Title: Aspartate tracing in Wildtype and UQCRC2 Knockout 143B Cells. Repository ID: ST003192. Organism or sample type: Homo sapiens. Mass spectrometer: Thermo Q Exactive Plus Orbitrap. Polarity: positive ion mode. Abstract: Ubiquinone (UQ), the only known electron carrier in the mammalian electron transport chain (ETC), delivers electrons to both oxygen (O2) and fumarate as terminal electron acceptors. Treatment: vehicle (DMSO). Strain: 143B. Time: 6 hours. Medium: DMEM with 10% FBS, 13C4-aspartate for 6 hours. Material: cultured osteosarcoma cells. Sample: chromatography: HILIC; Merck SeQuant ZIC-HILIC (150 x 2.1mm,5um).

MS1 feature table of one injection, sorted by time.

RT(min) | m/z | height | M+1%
10.49 | 126.128 | 3.6e4 | -
10.49 | 283.263 | 3.5e4 | -
10.49 | 164.136 | 3.2e4 | -
10.49 | 179.106 | 2.8e4 | -
10.51 | 127.039 | 8.0e4 | -
10.51 | 617.821 | 5.5e4 | -
10.51 | 199.032 | 5.1e4 | -
10.51 | 404.202 | 4.9e4 | -
10.51 | 123.117 | 3.8e4 | -
10.51 | 221.117 | 3.4e4 | -
10.51 | 214.180 | 3.4e4 | -
10.51 | 165.102 | 3.1e4 | -
10.51 | 137.025 | 3.1e4 | -
10.54 | 117.960 | 5.0e4 | -
10.54 | 243.026 | 4.1e4 | -
10.54 | 109.065 | 4.0e4 | -
10.54 | 278.909 | 4.0e4 | -
10.54 | 241.216 | 2.9e4 | -
10.56 | 287.087 | 6.3e4 | -
10.56 | 420.331 | 4.0e4 | -
10.56 | 123.075 | 3.5e4 | -
10.56 | 352.305 | 3.3e4 | -
10.59 | 299.085 | 6.7e4 | -
10.59 | 99.056 | 3.9e4 | -
10.59 | 237.185 | 3.4e4 | -
10.59 | 162.091 | 3.3e4 | -
10.61 | 399.889 | 4.0e4 | -
10.61 | 163.123 | 3.3e4 | -
10.61 | 252.144 | 3.2e4 | -
10.61 | 144.081 | 3.0e4 | -
10.61 | 364.227 | 2.8e4 | -
10.63 | 142.948 | 1.3e5 | -
10.63 | 222.149 | 5.5e4 | -
10.63 | 458.383 | 4.1e4 | -
10.63 | 618.322 | 4.0e4 | -
10.63 | 300.891 | 3.8e4 | -
10.63 | 139.087 | 3.6e4 | -
10.63 | 282.279 | 3.5e4 | -
10.63 | 251.185 | 3.3e4 | -
10.63 | 404.025 | 2.8e4 | -
10.66 | 243.185 | 7.3e4 | -
10.66 | 143.118 | 4.4e4 | -
10.66 | 183.095 | 3.9e4 | -
10.66 | 204.123 | 3.9e4 | -
10.66 | 429.278 | 3.5e4 | -
10.66 | 210.112 | 3.1e4 | -
10.66 | 380.857 | 3.1e4 | -
10.66 | 175.112 | 2.7e4 | -
10.66 | 325.143 | 2.7e4 | -
10.66 | 93.045 | 2.5e4 | -
10.68 | 212.105 | 1.0e5 | -
10.68 | 263.087 | 8.7e4 | -
10.68 | 304.175 | 3.6e4 | -
10.71 | 171.156 | 6.7e4 | -
10.71 | 140.071 | 2.9e4 | -
10.71 | 123.060 | 2.5e4 | -
10.73 | 300.983 | 8.6e4 | -
10.73 | 281.939 | 5.8e4 | -
10.73 | 114.066 | 4.6e4 | -
10.73 | 176.093 | 3.5e4 | -
10.73 | 206.190 | 3.3e4 | -
10.76 | 259.957 | 1.4e5 | -
10.76 | 103.956 | 1.3e5 | -
10.76 | 97.040 | 3.2e4 | -
10.78 | 330.073 | 1.8e5 | -
10.78 | 161.980 | 7.8e4 | -
10.78 | 233.914 | 5.8e4 | -
10.78 | 235.913 | 5.4e4 | -
10.78 | 612.182 | 3.8e4 | -
10.78 | 346.046 | 3.5e4 | -
10.78 | 257.152 | 3.4e4 | -
10.78 | 198.149 | 3.2e4 | -
10.78 | 160.116 | 3.1e4 | -
10.80 | 124.041 | 1.2e5 | -
10.80 | 340.080 | 7.3e4 | -
10.80 | 215.128 | 4.8e4 | -
10.80 | 379.915 | 4.2e4 | -
10.80 | 184.133 | 3.7e4 | -
10.80 | 283.190 | 3.6e4 | -
10.80 | 92.058 | 3.2e4 | -
10.83 | 188.176 | 1.2e5 | -
10.83 | 212.084 | 1.2e5 | -
10.83 | 399.144 | 5.5e4 | -
10.83 | 200.128 | 4.3e4 | -
10.83 | 129.070 | 4.2e4 | -
10.83 | 181.059 | 4.0e4 | -
10.83 | 173.165 | 3.3e4 | -
10.83 | 294.206 | 2.8e4 | -
10.83 | 91.095 | 2.7e4 | -
10.85 | 307.083 | 1.9e5 | -
10.85 | 616.168 | 1.0e5 | -
10.85 | 271.143 | 7.3e4 | -
10.85 | 519.178 | 5.5e4 | -
10.85 | 199.170 | 4.5e4 | -
10.85 | 177.091 | 3.3e4 | -
10.85 | 205.154 | 2.9e4 | -
10.88 | 635.142 | 2.4e5 | -
10.90 | 669.078 | 1.9e5 | 61
10.90 | 238.038 | 7.6e4 | -
10.90 | 127.075 | 5.5e4 | -
10.90 | 138.103 | 2.8e4 | -
10.93 | 215.154 | 2.8e5 | -
10.93 | 185.111 | 1.8e5 | -
10.93 | 259.092 | 1.5e5 | -
10.93 | 145.985 | 8.1e4 | -
10.93 | 105.954 | 6.8e4 | -
10.93 | 651.114 | 4.7e4 | -
10.93 | 127.123 | 4.7e4 | -
10.93 | 221.117 | 3.8e4 | -
10.93 | 484.116 | 3.4e4 | -
10.93 | 282.154 | 3.0e4 | -
10.95 | 277.103 | 2.2e5 | -
10.95 | 686.200 | 4.7e4 | -
10.95 | 90.080 | 3.3e4 | -
10.95 | 214.180 | 3.2e4 | -
10.97 | 74.100 | 5.8e4 | -
10.97 | 295.226 | 3.9e4 | -
11.00 | 298.186 | 3.4e4 | -
11.00 | 332.185 | 3.3e4 | -
11.02 | 178.086 | 3.5e4 | -
11.02 | 163.123 | 3.5e4 | -
11.02 | 251.185 | 3.1e4 | -
11.02 | 418.379 | 3.1e4 | -
11.02 | 202.122 | 3.1e4 | -
11.05 | 151.086 | 4.4e4 | -
11.05 | 618.198 | 4.0e4 | -
11.05 | 160.116 | 3.8e4 | -
11.05 | 97.040 | 3.5e4 | -
11.05 | 399.250 | 3.5e4 | -
11.05 | 213.148 | 3.0e4 | -
11.05 | 166.107 | 2.7e4 | -
11.07 | 263.087 | 1.8e5 | -
11.07 | 285.069 | 4.1e4 | -
11.07 | 198.112 | 3.1e4 | -
11.07 | 274.216 | 3.0e4 | -
11.10 | 245.076 | 1.5e5 | -
11.10 | 134.118 | 4.8e4 | -
11.10 | 171.101 | 4.7e4 | -
11.10 | 137.060 | 3.3e4 | -
11.10 | 237.185 | 3.1e4 | -
11.12 | 271.053 | 1.1e5 | -
11.12 | 502.001 | 8.0e4 | -
11.12 | 253.085 | 6.8e4 | -
11.12 | 604.921 | 4.3e4 | -
11.12 | 126.066 | 3.2e4 | -
11.14 | 506.942 | 1.0e5 | -
11.14 | 177.127 | 4.5e4 | -
11.14 | 212.109 | 4.1e4 | -
11.14 | 179.106 | 3.7e4 | -
11.14 | 220.206 | 3.6e4 | -
11.14 | 157.086 | 3.5e4 | -
11.14 | 118.123 | 3.1e4 | -
11.14 | 516.425 | 2.9e4 | -
11.17 | 484.975 | 2.8e5 | -
11.17 | 506.958 | 4.7e4 | -
11.17 | 251.185 | 3.6e4 | -
11.17 | 115.123 | 3.6e4 | -
11.17 | 122.097 | 3.6e4 | -
11.17 | 259.021 | 2.9e4 | -
11.19 | 124.041 | 1.4e5 | -
11.19 | 257.153 | 4.2e4 | -
11.19 | 420.331 | 4.0e4 | -
11.19 | 134.045 | 3.8e4 | -
11.19 | 199.133 | 3.7e4 | -
11.19 | 126.128 | 3.5e4 | -
11.19 | 487.985 | 3.1e4 | -
11.19 | 135.117 | 2.8e4 | -
11.22 | 252.144 | 3.8e4 | -
11.22 | 166.097 | 2.6e4 | -
11.24 | 335.279 | 3.7e4 | -
11.27 | 267.143 | 4.3e4 | -
11.27 | 444.031 | 4.2e4 | -
11.27 | 184.133 | 3.7e4 | -
11.27 | 269.247 | 3.3e4 | -
11.27 | 145.097 | 2.9e4 | -
11.29 | 362.985 | 1.1e5 | -
11.29 | 147.984 | 4.3e4 | -
11.29 | 429.278 | 3.4e4 | -
11.29 | 115.131 | 2.9e4 | -
11.31 | 322.992 | 2.7e5 | -
11.31 | 202.997 | 6.4e4 | -
11.31 | 206.190 | 3.1e4 | -
11.31 | 185.081 | 2.7e4 | -
11.34 | 121.966 | 5.4e4 | -
11.34 | 190.163 | 4.3e4 | -
11.34 | 213.148 | 3.8e4 | -
11.34 | 211.133 | 3.1e4 | -
11.34 | 418.379 | 2.8e4 | -
11.34 | 225.185 | 2.7e4 | -
11.36 | 212.086 | 1.1e5 | -
11.36 | 256.030 | 6.5e4 | -
11.36 | 122.081 | 5.5e4 | -
11.36 | 210.112 | 2.7e4 | -
11.39 | 341.003 | 5.9e4 | -
11.39 | 213.185 | 4.3e4 | -
11.41 | 185.128 | 1.4e5 | -
11.41 | 483.991 | 1.4e5 | -
11.41 | 121.029 | 4.9e4 | -
11.41 | 134.060 | 4.8e4 | -
11.41 | 114.066 | 4.7e4 | -
